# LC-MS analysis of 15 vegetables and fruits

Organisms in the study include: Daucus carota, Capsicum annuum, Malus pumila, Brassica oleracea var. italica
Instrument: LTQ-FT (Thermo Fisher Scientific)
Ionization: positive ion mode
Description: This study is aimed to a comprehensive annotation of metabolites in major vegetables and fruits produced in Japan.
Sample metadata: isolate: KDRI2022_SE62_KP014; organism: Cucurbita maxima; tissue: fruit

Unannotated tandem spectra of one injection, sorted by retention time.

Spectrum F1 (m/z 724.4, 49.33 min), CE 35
679.3:100 704.2:100 688.3:9 691.8:7 708.9:4 617.4:4 706.2:4 695.1:3 601.8:3 692.5:3 672.7:3 454.0:3

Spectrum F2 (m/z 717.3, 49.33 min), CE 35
685.2:100

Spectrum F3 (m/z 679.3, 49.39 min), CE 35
649.2:100 524.3:19 631.2:11 466.2:7 523.2:7 645.2:7 492.3:6 510.2:5 465.3:4 613.2:4 605.2:3 509.1:3 491.2:3 522.2:3

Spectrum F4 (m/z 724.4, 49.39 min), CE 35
679.1:100 704.3:50 708.8:7 692.3:7 706.8:6 699.2:6 674.5:4 714.2:4

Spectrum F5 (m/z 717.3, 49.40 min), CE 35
685.2:100

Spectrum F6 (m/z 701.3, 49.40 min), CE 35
669.3:100 670.3:71

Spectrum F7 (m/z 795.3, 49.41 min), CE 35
763.2:100 672.1:31 601.2:27 640.2:12 633.1:8

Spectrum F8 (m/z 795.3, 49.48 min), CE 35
763.2:100 672.2:30 601.3:27 640.2:11 633.3:8

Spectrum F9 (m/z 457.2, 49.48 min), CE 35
209.1:100 191.1:35 439.2:22 151.1:7 421.0:7 413.5:6 305.0:5 135.0:4 427.1:4 149.0:4 299.4:4

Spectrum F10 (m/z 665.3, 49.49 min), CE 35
633.2:100 647.2:34 605.3:19 494.0:12 508.2:12 615.3:11 476.3:7 573.2:7 450.3:6 629.2:6 589.2:6

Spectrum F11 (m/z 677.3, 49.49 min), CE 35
659.2:100 522.3:6 645.2:5 627.1:5

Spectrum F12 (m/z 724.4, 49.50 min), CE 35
679.2:100 704.3:47 707.2:15 706.1:9 690.3:9 691.7:8 578.5:7 332.8:5 700.7:5 563.8:5 561.3:5 600.9:4 603.1:3 423.1:3

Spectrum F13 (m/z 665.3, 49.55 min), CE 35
633.2:100 647.1:48 605.2:19 615.2:16 508.1:12 494.0:12 450.2:8 476.2:8 573.2:7 629.2:5 589.3:5 597.2:4

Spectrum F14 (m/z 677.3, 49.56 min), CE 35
659.2:100 627.4:5

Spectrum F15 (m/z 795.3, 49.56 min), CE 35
763.2:100 601.3:26 672.3:26 640.3:10 633.2:9

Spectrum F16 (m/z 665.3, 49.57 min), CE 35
634.2:100 648.1:68 633.4:27 616.2:24 606.3:19 509.2:9 495.1:9 477.2:8 605.4:8 630.3:7 451.2:7 574.3:6 590.2:6 508.3:5 494.1:4 615.0:3

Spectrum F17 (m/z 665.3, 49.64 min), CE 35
647.1:100 633.2:83 615.3:26 605.1:16 494.0:8 508.2:8 573.2:6 476.2:5 629.3:4 450.2:4 589.2:4

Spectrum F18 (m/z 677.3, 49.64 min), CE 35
659.1:100 627.2:8 645.3:4 641.1:3

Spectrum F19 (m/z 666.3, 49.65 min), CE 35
648.2:100 634.2:90 633.3:26 616.3:25 647.5:25 606.1:18 495.0:9 615.6:8 509.3:7 508.2:5 494.1:5 605.1:5 574.2:5 451.3:5 630.2:4 590.2:4 477.1:3

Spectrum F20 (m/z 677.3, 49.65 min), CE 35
647.2:100 522.2:30 629.3:13 464.2:11 508.1:10 661.2:10 490.1:10 643.2:7 611.2:5 603.2:5 401.2:3

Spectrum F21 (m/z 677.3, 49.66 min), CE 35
660.2:100 628.2:9

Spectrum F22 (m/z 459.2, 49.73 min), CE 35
211.1:100 193.1:31 175.1:29 441.0:25 135.0:15 423.1:14 309.4:7 192.4:7 186.9:3

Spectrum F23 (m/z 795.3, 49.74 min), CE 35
764.3:100 763.3:33 673.2:5 672.2:4 602.3:4 641.4:3

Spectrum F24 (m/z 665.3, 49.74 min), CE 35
648.1:100 634.3:31 616.2:22 633.7:9

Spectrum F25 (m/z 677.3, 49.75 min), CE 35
660.1:100 660.9:5 666.5:3 628.4:3

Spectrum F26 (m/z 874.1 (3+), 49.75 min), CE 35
1147.9:100 858.5:63 1098.2:30 971.3:24 326.2:22 1252.1:18 1138.9:17 1044.6:17 842.0:16 824.8:16 1324.3:16 975.9:15 1195.8:15 1154.5:14 1149.0:13 613.1:12 1453.5:10 1033.8:7 896.5:6 631.2:6 823.7:6 1088.9:6 280.0:5 682.6:5 1682.5:5 633.1:5 1782.8:5 816.1:5

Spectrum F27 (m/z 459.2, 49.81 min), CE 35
211.0:100 193.0:44 175.1:24 440.9:17 423.0:16 135.0:13 309.2:11 230.9:5 137.0:4 446.3:4 132.9:4

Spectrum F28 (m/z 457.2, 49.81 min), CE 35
209.0:100 191.1:43 438.9:19 421.0:14 135.2:7 428.8:6 173.2:6 279.3:6 151.0:5 395.3:5 413.2:4 309.2:3 221.4:3 193.2:3 394.3:3

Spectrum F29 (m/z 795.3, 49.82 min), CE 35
764.3:100 763.4:35 602.3:6 673.3:4 672.2:4

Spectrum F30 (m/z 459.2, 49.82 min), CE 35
212.1:100 211.1:77 441.9:56 424.0:51 176.1:36 194.1:31 175.2:26 193.2:25 136.0:18 134.9:17 209.1:13 425.2:11 309.3:10 401.2:10 414.6:9 296.8:9 447.1:9 308.1:8 283.1:8 148.2:8 415.2:8 443.2:8 149.9:8 186.7:7 397.3:7 132.8:7 432.4:7 400.2:7

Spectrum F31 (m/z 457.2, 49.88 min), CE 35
209.0:100 210.0:98 192.0:54 191.0:37 440.0:36 422.1:22 443.4:9 173.3:8 396.1:8 296.5:8 164.2:8 414.5:7 151.1:6 206.1:4 174.0:4 416.9:4 342.0:4 165.6:4 363.2:3 440.7:3

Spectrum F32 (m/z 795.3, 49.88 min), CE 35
764.3:100 763.4:13 673.3:4 602.3:3

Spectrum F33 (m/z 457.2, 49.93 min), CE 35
210.1:100 209.1:71 192.1:41 191.1:32 422.1:26 439.9:25 151.0:10 152.1:10 396.0:7 140.1:4 147.0:4 136.1:4 230.9:4 146.0:3 395.0:3 173.2:3 186.9:3 340.0:3 396.6:3

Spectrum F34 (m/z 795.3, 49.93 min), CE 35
763.2:100 672.1:6 601.2:4

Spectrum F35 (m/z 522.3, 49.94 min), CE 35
490.3:100 486.4:97 504.3:49 473.2:48 177.3:48 505.3:37 390.6:36 369.3:36 270.5:34 425.0:33 494.5:33 481.2:30 331.4:24 223.6:24 318.2:22 221.1:22 360.3:22 231.0:22 477.2:21 472.3:20 518.9:20 468.9:19 238.8:16 260.9:15 440.9:14 157.2:13 286.0:13 514.0:12

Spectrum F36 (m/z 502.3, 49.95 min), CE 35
456.9:100 209.0:28 191.1:15 439.0:5

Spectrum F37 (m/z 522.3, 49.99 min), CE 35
490.3:100 505.2:94 487.4:51 355.6:39 486.2:38 504.0:30 481.2:27 485.0:22 336.8:22 462.1:21 422.9:21 308.2:19 479.4:19 221.3:19 350.1:17 445.8:14 423.5:13 409.3:13 458.8:11 384.3:10 397.4:10 356.3:10 480.3:8 385.1:8 207.2:8 203.1:8 465.2:8 494.4:6

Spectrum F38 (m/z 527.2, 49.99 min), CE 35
289.0:100 287.0:87 483.3:75 481.0:27 446.1:19 279.2:13 495.4:11 243.1:9 509.2:6 263.2:5 245.1:4

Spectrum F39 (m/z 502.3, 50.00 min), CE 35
457.1:100 209.1:47 456.4:11 191.1:9 439.0:8 395.1:6 173.1:5 484.3:3

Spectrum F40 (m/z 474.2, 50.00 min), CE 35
457.2:100 147.0:73 430.2:70 410.9:53 295.0:44 321.9:42 456.0:38 415.1:38 368.4:34 357.1:30 354.5:24 320.7:24 359.2:23 457.9:21 300.3:16 392.8:15 374.5:14 353.3:14 391.6:13 385.1:13 429.3:13 234.3:12 235.8:11 465.4:11 414.5:11 332.4:11 416.2:11 293.3:9

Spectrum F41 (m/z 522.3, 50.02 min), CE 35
504.1:100 490.3:62 451.0:37 485.9:36 505.3:35 465.2:31 339.2:31 455.7:30 459.1:28 495.4:28 238.9:27 472.0:25 463.0:24 487.3:23 433.2:23 454.6:21 221.1:20 463.8:20 406.9:18 286.8:18 410.4:17 479.3:17 337.2:16 515.1:16 360.5:16 460.1:14 481.1:11 294.1:11

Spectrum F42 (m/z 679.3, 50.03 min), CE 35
647.2:100 522.3:28 629.3:11 464.2:10 643.1:9 490.2:7 508.1:6 619.2:3 661.1:3

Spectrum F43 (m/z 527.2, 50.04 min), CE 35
287.1:100 289.1:94 483.3:86 481.1:27 509.3:12 279.2:11 446.5:10 495.1:9 243.1:8 245.2:7 453.7:7 497.5:6 263.2:5 369.2:4 518.1:4 499.2:4

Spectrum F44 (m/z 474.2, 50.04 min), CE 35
294.0:100 456.2:92 312.0:69 146.9:62 375.3:62 415.4:60 457.6:55 455.2:54 256.3:37 191.1:31 309.1:30 307.0:28 161.9:26 163.0:26 300.0:24 427.8:24 432.6:21 322.2:19 358.1:18 225.0:17 185.0:17 294.8:15 286.0:15 449.2:14 430.3:14 307.9:13 301.1:13 327.4:12

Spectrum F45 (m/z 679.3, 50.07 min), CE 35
647.3:100 522.1:34 464.2:15 629.3:11 507.9:11 490.1:8 401.0:7 643.1:6 661.2:5 603.3:4 315.1:3

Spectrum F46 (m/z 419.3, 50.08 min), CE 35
401.0:100 356.1:31 257.0:25 383.1:23 315.1:23 386.6:9 220.9:9 373.3:9 397.1:9 274.8:8 285.0:7 402.1:7 340.1:7 220.3:7 297.4:6 345.4:6 143.0:6 332.3:6 327.3:6 245.4:6 338.3:6 208.9:5 354.9:5 148.9:5 231.2:5 389.1:5 289.3:4 360.3:4

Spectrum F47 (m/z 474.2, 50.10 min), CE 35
456.1:100 465.1:94 457.6:68 452.0:34 446.3:32 308.1:29 312.5:29 429.1:25 448.8:23 200.3:22 358.1:21 295.1:19 147.0:18 411.6:17 443.5:15 182.8:14 323.3:14 376.2:13 415.2:12 400.5:11 211.9:10 466.5:9 383.2:9 330.5:9 235.3:9 437.8:9 439.3:9 463.6:8

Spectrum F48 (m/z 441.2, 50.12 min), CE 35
261.1:100 203.0:94 279.2:62 397.2:18 423.3:14 321.2:7 355.3:6 351.2:5 367.9:4 185.0:4

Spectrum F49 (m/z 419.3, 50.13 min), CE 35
401.1:100 239.0:68 221.2:47 365.3:33 355.5:31 400.5:22 257.0:16 315.2:15 383.2:15 265.2:15 377.6:14 402.1:14 143.1:13 356.2:11 398.9:10 373.1:10 378.3:9 384.5:8 165.0:8 369.3:7 292.6:7 128.9:7 387.2:6 381.1:6 352.1:6 338.1:5 271.1:5 345.3:5

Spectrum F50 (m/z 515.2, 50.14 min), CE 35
209.0:100 497.0:56 479.0:51 191.1:47 389.2:22 386.2:18 471.3:17 483.3:16 425.3:15 506.0:14 353.1:13 470.1:11 249.2:11 429.3:9 179.1:9 458.5:8 240.0:8 489.7:8 163.0:8 497.6:7 275.0:7 335.1:7 452.9:6 435.2:5 278.7:5 352.1:5 233.3:5 501.5:4

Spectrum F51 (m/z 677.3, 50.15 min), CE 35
659.2:100 645.1:21 515.3:10 633.1:9 627.1:8 601.4:6 591.5:6 578.2:5 522.2:5 617.4:4 590.4:3 520.5:3 661.7:3 640.2:3
